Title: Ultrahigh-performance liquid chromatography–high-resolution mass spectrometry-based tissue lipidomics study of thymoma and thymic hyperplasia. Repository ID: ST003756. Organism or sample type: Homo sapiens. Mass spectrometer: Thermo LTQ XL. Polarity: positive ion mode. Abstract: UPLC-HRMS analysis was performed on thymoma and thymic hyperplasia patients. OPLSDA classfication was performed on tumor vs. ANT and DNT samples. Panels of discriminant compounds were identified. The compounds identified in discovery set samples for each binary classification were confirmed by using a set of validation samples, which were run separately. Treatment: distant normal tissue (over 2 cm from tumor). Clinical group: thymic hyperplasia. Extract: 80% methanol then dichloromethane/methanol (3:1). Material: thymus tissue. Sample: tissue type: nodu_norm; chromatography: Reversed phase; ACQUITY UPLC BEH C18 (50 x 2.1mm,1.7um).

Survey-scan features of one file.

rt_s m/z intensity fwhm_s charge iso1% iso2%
864 787.572 1.3e4 10 - - -
864 813.743 9.5e3 8 - - -
864 787.946 3.6e3 7 - - -
865 273.493 8.0e3 23 - - -
865 787.887 5.6e3 8 1 66 -
865 965.598 4.4e3 10 - - -
865 926.620 4.1e3 14 - - -
866 812.653 1.2e4 13 - - -
866 196.822 1.2e4 23 - - -
866 813.600 9.4e3 6 - - -
866 787.489 6.7e3 10 - - -
866 788.593 5.1e3 5 - - -
866 992.611 5.0e3 11 - - -
866 198.697 4.4e3 20 - - -
867 813.762 1.1e4 15 - - -
867 602.583 8.9e3 11 - - -
867 198.694 5.2e3 7 - - -
868 813.712 3.7e4 20 - - -
868 813.652 2.4e4 11 - - -
868 504.512 2.4e4 11 1 32 -
868 814.664 2.2e4 9 - - -
868 896.709 1.8e4 6 1 51 22
868 951.630 6.5e3 7 1 49 -
868 521.538 5.9e3 8 - - -
868 813.807 5.0e3 16 - - -
868 429.156 4.2e3 11 - - -
868 878.696 3.7e3 12 - - -
869 924.741 4.2e4 6 1 55 23
869 609.627 1.5e4 18 1 40 -
869 240.268 6.9e3 10 - - -
870 868.675 6.9e3 13 1 73 -
870 786.599 4.6e3 55 - - -
870 806.684 4.3e3 19 - - -
871 635.643 1.7e4 19 1 44 -
871 494.564 5.9e3 37 - - -
871 686.554 4.6e3 17 - - -
871 547.554 3.7e3 9 - - -
872 698.253 3.1e4 12 1 59 29
872 544.455 2.2e4 22 1 28 -
872 530.527 1.8e4 22 1 36 -
872 622.612 1.4e4 7 1 48 -
872 928.756 1.1e4 13 1 63 -
872 470.418 6.2e3 13 - - -
872 266.284 5.7e3 9 - - -
872 751.763 4.3e3 6 1 76 -
872 902.696 4.2e3 8 - - -
873 842.660 3.5e4 9 1 53 12
873 100.075 6.2e3 9 - - -
873 654.564 5.6e3 23 - - -
874 680.581 6.7e4 6 1 26 4
874 810.680 4.2e4 7 1 42 11
874 956.788 2.8e4 10 1 63 -
874 855.737 6.5e3 8 - - -
874 632.606 5.6e3 29 - - -
874 972.782 3.7e3 30 - - -
875 824.613 1.9e4 8 1 55 -
875 658.622 4.4e3 27 - - -
875 610.538 3.7e3 49 - - -
876 803.794 4.1e4 15 1 45 -
876 760.643 4.0e4 7 1 43 9
876 660.638 2.3e4 28 - - -
876 732.611 1.4e4 9 1 52 -
876 962.798 8.7e3 15 1 62 -
876 954.772 8.4e3 19 1 67 -
876 952.813 6.2e3 14 - - -
876 815.717 5.3e3 7 - - -
876 964.816 5.2e3 14 - - -
876 700.256 4.6e3 15 - - -
876 198.698 4.1e3 5 - - -
876 894.691 4.1e3 11 - - -
877 990.830 2.2e4 11 1 51 22
877 1122.784 8.1e3 7 1 65 -
877 924.784 5.1e3 13 1 50 -
877 1000.814 4.1e3 20 1 60 -
878 816.702 7.0e4 8 1 21 -
878 139.122 2.6e4 38 - - -
878 522.595 2.0e4 21 1 34 -
878 880.735 8.3e3 6 1 62 -
878 988.813 7.1e3 11 1 62 -
878 829.721 5.6e3 7 1 62 -
878 640.621 4.8e3 57 - - -
878 167.154 4.5e3 74 - - -
878 828.684 3.7e3 5 - - -
879 908.769 6.7e4 6 1 52 13
879 845.699 1.0e4 6 1 69 -
880 572.486 1.6e4 22 1 31 -
880 794.684 1.4e4 13 1 49 -
880 661.641 1.0e4 25 - - -
880 766.653 8.9e3 15 1 42 -
880 196.818 8.0e3 7 - - -
880 826.630 4.3e3 10 - - -
880 953.816 4.0e3 14 - - -
880 740.638 3.9e3 36 1 61 -
881 532.542 7.3e3 9 1 39 -
881 872.632 5.3e3 19 - - -
881 551.629 5.0e3 34 - - -
882 978.830 1.4e4 15 1 57 19
882 860.268 1.2e4 5 1 72 28
882 718.595 1.1e4 31 1 48 -
882 820.699 1.1e4 19 1 40 -
882 792.668 5.6e3 23 1 56 -
882 198.703 4.8e3 43 - - -
882 946.767 3.9e3 31 - - -
883 800.615 4.3e4 6 1 35 10
883 950.799 1.3e4 15 1 51 -
883 1044.767 3.7e3 15 - - -
884 194.060 5.9e3 52 - - -
885 768.669 7.1e3 19 - - -
885 802.713 7.1e3 7 - - -
885 1072.797 6.1e3 14 1 62 -
885 802.725 5.4e3 7 - - -
885 977.817 4.4e3 29 - - -
886 871.644 2.2e4 8 1 42 11
886 904.757 1.6e4 8 1 53 -
886 823.662 1.2e4 8 1 63 -
886 960.810 7.9e3 9 - - -
886 1025.821 5.8e3 9 1 75 -
887 878.696 3.0e4 7 1 57 -
887 833.707 1.0e4 7 1 81 -
887 196.820 7.9e3 8 - - -
887 1005.625 5.3e3 5 - - -
887 608.596 4.4e3 15 - - -
887 939.631 4.3e3 8 - - -
887 780.633 3.9e3 50 - - -
887 331.339 3.8e3 89 - - -
888 827.698 5.9e4 14 1 37 11
888 801.711 1.0e4 10 - - -
888 518.454 5.8e3 27 - - -
888 673.538 4.8e3 31 - - -
888 540.533 4.2e3 29 - - -
889 679.669 3.3e4 6 1 39 -
889 620.631 1.5e4 6 1 37 -
889 852.681 1.4e4 7 1 60 -
889 936.761 9.1e3 10 1 67 -
889 776.650 8.0e3 8 1 50 -
889 908.731 4.8e3 13 1 42 -
889 815.682 4.3e3 12 - - -
889 667.506 3.9e3 15 - - -
889 904.712 3.7e3 14 - - -
890 265.007 6.4e3 78 - - -
890 619.525 6.3e3 13 1 45 -
890 975.803 5.7e3 15 - - -
891 614.570 6.0e4 12 1 30 6
891 709.513 3.4e4 33 1 18 -
891 656.580 2.1e4 37 1 39 -
891 550.626 1.2e4 35 - - -
891 600.517 6.8e3 33 1 51 -
891 102.128 5.0e3 16 - - -
891 374.361 3.7e3 77 - - -
891 616.601 3.6e3 11 - - -
892 680.478 2.8e4 30 - - -
892 854.697 2.6e4 8 1 46 -
892 754.653 4.1e3 59 - - -
892 663.451 4.0e3 53 - - -
892 645.540 3.8e3 6 - - -
893 1001.822 1.4e4 10 1 65 27
893 996.307 4.0e3 5 1 78 64
893 726.622 3.9e3 61 - - -
895 632.632 1.4e4 5 1 35 -
895 628.549 9.8e3 51 - - -
895 662.642 5.5e3 11 - - -
895 791.794 4.2e3 7 - - -
896 1136.799 2.6e4 7 1 64 21
896 828.680 1.3e4 8 1 53 -
896 568.564 1.0e4 42 - - -
896 1153.828 7.3e3 6 1 52 -
896 736.540 6.5e3 32 - - -
896 788.614 5.9e3 8 1 63 -
896 677.689 5.6e3 6 1 39 -
897 798.679 9.5e3 8 1 49 -
897 137.045 6.0e3 37 - - -
898 651.675 5.8e4 6 1 36 8
898 250.956 5.3e4 116 - - -
898 930.772 2.6e4 24 1 66 -
898 685.614 1.3e4 18 - - -
898 681.481 9.2e3 38 - - -
898 223.148 8.0e3 111 - - -
899 958.804 4.7e4 9 1 59 -
899 932.788 3.4e4 11 1 59 -
899 666.601 1.8e4 15 1 52 -
899 694.631 1.4e4 6 1 30 -
899 744.668 1.0e4 7 1 65 -
899 265.195 6.2e3 46 - - -
899 902.741 5.7e3 18 1 66 -
899 1018.861 4.1e3 8 1 65 -
899 294.981 3.9e3 35 - - -
899 679.704 3.8e3 5 - - -
899 586.538 3.7e3 62 - - -
899 964.794 3.7e3 13 - - -
899 569.567 3.7e3 61 - - -
899 926.740 3.7e3 5 - - -
900 104.070 1.4e4 136 - - -
900 849.835 5.0e3 6 1 57 -
900 964.815 4.5e3 10 1 56 -
900 191.085 3.7e3 50 - - -
901 844.676 2.5e4 8 1 49 16
901 818.660 1.3e4 6 1 54 -
901 599.578 7.3e3 55 - - -
901 800.302 7.2e3 12 1 55 -
901 716.637 6.0e3 14 - - -
901 808.700 4.2e3 56 - - -
901 943.803 3.7e3 12 - - -
902 841.713 7.1e4 9 1 37 10
902 912.762 4.5e4 23 1 67 -
902 974.746 9.5e3 7 1 46 -
902 992.844 7.0e3 17 1 75 47
902 273.493 5.1e3 5 - - -
902 880.711 4.0e3 10 1 67 -
903 894.691 1.1e4 8 1 63 -
903 803.702 7.7e3 7 1 62 -
903 815.786 6.3e3 10 - - -
903 828.692 5.0e3 7 - - -
903 815.550 3.7e3 6 - - -
904 773.273 5.5e4 12 1 61 -
904 1019.638 7.0e3 7 1 53 -
904 864.739 4.3e3 7 1 52 -
904 780.669 4.2e3 60 - - -
905 885.661 5.6e4 8 1 45 12
905 837.678 4.4e4 8 1 43 12
905 667.669 1.8e4 5 1 41 -
905 196.815 9.5e3 7 - - -
905 827.675 9.5e3 6 2 100 -
905 953.647 8.9e3 9 1 68 -
905 203.927 8.6e3 8 - - -
905 836.709 5.6e3 6 1 77 -
905 794.794 4.0e3 32 - - -
905 896.712 4.0e3 7 - - -
905 204.178 3.9e3 9 - - -
906 708.612 5.2e4 7 1 36 -
906 634.648 3.7e4 7 1 31 -
906 776.266 4.9e3 15 - - -
906 198.704 4.8e3 12 - - -
906 747.630 4.8e3 28 - - -
906 624.234 4.0e3 36 - - -
907 710.628 6.4e4 7 1 40 9
907 762.659 4.8e4 7 1 49 11
907 682.596 3.2e4 7 1 40 -
907 734.627 2.8e4 6 1 33 -
907 960.819 2.3e4 29 1 65 -
907 779.794 1.5e4 5 1 49 -
907 506.527 5.3e3 6 - - -
907 611.642 3.7e3 4 - - -
908 630.615 1.5e4 8 1 40 -
908 906.772 1.2e4 21 1 56 -
908 789.676 1.1e4 9 1 32 -
908 831.823 8.6e3 7 1 53 -
908 312.016 5.4e3 27 - - -
908 482.952 4.5e3 7 2 83 -
908 670.609 3.6e3 6 - - -
909 934.804 2.3e4 23 - - -
909 870.691 2.3e4 9 1 56 12
909 549.570 1.9e4 7 1 25 -
909 950.800 5.1e3 16 - - -
909 558.559 4.1e3 8 - - -
910 268.300 3.4e4 7 1 11 -
910 701.568 5.3e3 25 - - -
910 198.699 4.2e3 10 - - -
911 637.659 7.2e4 8 1 32 6
911 938.778 3.7e4 9 1 66 -
911 910.746 1.5e4 13 1 58 -
911 852.645 5.2e3 5 1 63 -
912 598.575 2.1e4 54 - - -
912 906.256 1.5e4 7 1 83 67
912 822.714 8.8e3 21 1 66 -
912 650.643 7.4e3 10 1 59 -
912 280.263 4.0e3 33 - - -
913 812.695 2.3e4 7 - - -
913 746.626 8.3e3 31 - - -
913 884.730 4.5e3 19 - - -
914 597.599 9.9e3 24 1 26 -
914 643.632 9.6e3 57 1 48 -
914 665.689 7.2e3 8 - - -
914 182.165 6.5e3 37 - - -
914 860.731 6.4e3 41 - - -
915 620.632 1.4e4 6 1 36 -
915 828.644 7.3e3 9 1 58 -
915 796.699 6.1e3 20 - - -
915 964.792 5.6e3 18 1 73 -
915 198.701 5.2e3 31 - - -
915 684.646 4.1e3 17 - - -
915 696.612 3.6e3 21 - - -
917 817.713 4.1e4 6 1 41 8
918 715.584 9.4e3 31 1 48 -
918 158.117 4.4e3 9 - - -
918 668.652 4.3e3 43 - - -
920 596.596 2.6e4 56 - - -
920 760.643 2.0e4 27 1 57 -
920 437.344 1.7e4 117 - - -
921 829.713 4.6e4 7 1 41 14
921 874.650 1.4e4 13 1 44 11
921 935.806 1.4e4 24 1 63 -
921 904.756 1.0e4 14 - - -
921 786.657 7.9e3 14 - - -
921 887.732 7.3e3 6 - - -
921 823.657 4.1e3 12 - - -
922 962.834 7.4e3 20 1 85 -
922 863.750 5.1e3 49 - - -
922 902.741 4.0e3 8 - - -
923 636.627 1.0e4 8 1 50 -
923 880.712 9.5e3 7 1 61 -
923 879.739 4.4e3 10 - - -
923 732.828 4.1e3 11 1 63 -
924 888.763 5.8e4 13 1 52 -
924 774.657 9.7e3 18 - - -
924 196.813 7.4e3 10 - - -
924 908.789 6.7e3 19 1 73 -
924 101.868 6.0e3 8 - - -
924 662.642 5.3e3 7 - - -
924 804.680 5.1e3 7 - - -
924 612.554 4.9e3 65 - - -
924 121.124 4.7e3 6 - - -
924 893.719 3.8e3 25 - - -
925 104.758 1.1e4 10 - - -
925 668.616 7.8e3 14 1 51 -
925 647.556 7.7e3 11 1 41 -
926 695.537 5.5e3 11 1 44 -
926 919.732 4.8e3 11 1 66 -
926 696.647 3.6e3 6 - - -
928 712.643 3.9e4 13 - - -
928 684.611 3.4e4 20 - - -
928 134.986 9.4e3 37 - - -
928 602.584 9.4e3 14 - - -
928 378.999 8.1e3 93 - - -
928 196.817 7.0e3 17 - - -
928 836.731 6.8e3 49 - - -
928 102.128 6.3e3 14 - - -
929 856.711 9.4e3 7 1 46 -
929 968.825 5.6e3 31 1 65 -
929 126.054 5.1e3 5 - - -
929 196.154 4.0e3 61 - - -
929 775.662 3.8e3 15 - - -
930 634.648 3.4e4 6 1 43 -
930 874.321 2.0e4 8 1 59 51
930 679.705 1.1e4 6 1 40 -
930 966.809 5.9e3 41 - - -
930 694.632 5.1e3 11 1 39 -
930 700.524 4.5e3 11 - - -
931 886.746 1.8e4 19 1 60 -
931 846.692 5.9e3 6 1 50 -
931 136.061 4.9e3 56 - - -
931 918.750 4.3e3 8 1 63 -
932 738.659 6.0e4 8 1 37 6
932 710.628 3.0e4 11 1 39 -
932 1177.810 2.5e4 12 1 70 25
932 872.708 1.1e4 7 1 57 -
932 862.746 1.0e4 38 - - -
932 726.540 5.6e3 11 - - -
932 890.718 3.7e3 8 - - -
933 736.643 4.0e4 7 1 39 -
933 196.815 6.8e3 11 - - -
933 837.735 4.7e3 15 - - -
933 729.600 4.2e3 19 - - -
934 790.690 4.2e4 15 1 43 12
934 833.840 2.5e4 9 1 53 21
934 762.658 2.1e4 16 1 46 -
934 980.274 6.4e3 8 - - -
934 807.825 5.4e3 5 1 67 -
934 842.706 4.1e3 7 - - -
934 861.734 3.7e3 20 - - -
935 844.731 7.2e3 12 1 39 -
935 981.275 7.1e3 7 1 59 41
936 816.705 6.8e4 7 1 39 8
936 788.674 3.8e4 13 1 41 -
936 650.643 2.6e4 7 1 37 -
936 967.812 4.2e3 37 - - -
936 898.723 3.9e3 7 - - -
938 744.651 2.0e4 11 1 42 11
938 695.700 6.0e3 6 1 40 -
938 318.943 4.4e3 94 - - -
939 699.593 1.4e4 13 1 39 -
939 560.574 1.3e4 7 1 38 -
939 665.689 8.4e3 6 1 38 -
939 850.747 4.7e3 11 - - -
939 534.558 4.1e3 4 - - -
939 268.299 3.9e3 7 - - -
940 830.660 2.0e4 7 1 51 -
940 388.340 4.2e3 84 - - -
940 158.117 4.1e3 29 - - -
941 842.720 3.3e4 7 1 67 -
941 814.689 2.1e4 7 - - -
941 824.731 5.9e3 22 1 63 -
941 865.765 5.6e3 17 - - -
941 743.615 4.9e3 15 - - -
942 698.627 8.0e3 6 1 38 -
943 178.037 5.0e3 22 - - -
944 890.778 5.1e4 20 1 47 -
944 724.642 1.2e4 18 1 38 -
944 894.799 4.5e3 16 - - -
945 116.143 5.6e4 135 - - -
945 141.113 8.7e3 43 - - -
945 751.661 6.7e3 16 - - -
945 760.859 4.4e3 11 1 72 -
946 145.169 6.9e4 136 - - -
946 801.673 2.5e4 5 1 52 15
946 100.111 1.6e4 61 - - -
946 868.737 1.3e4 10 1 73 -
946 776.673 8.2e3 19 1 52 -
947 864.742 6.2e4 5 1 56 13
947 840.704 8.3e3 11 1 76 -
947 1009.788 5.1e3 7 1 43 -
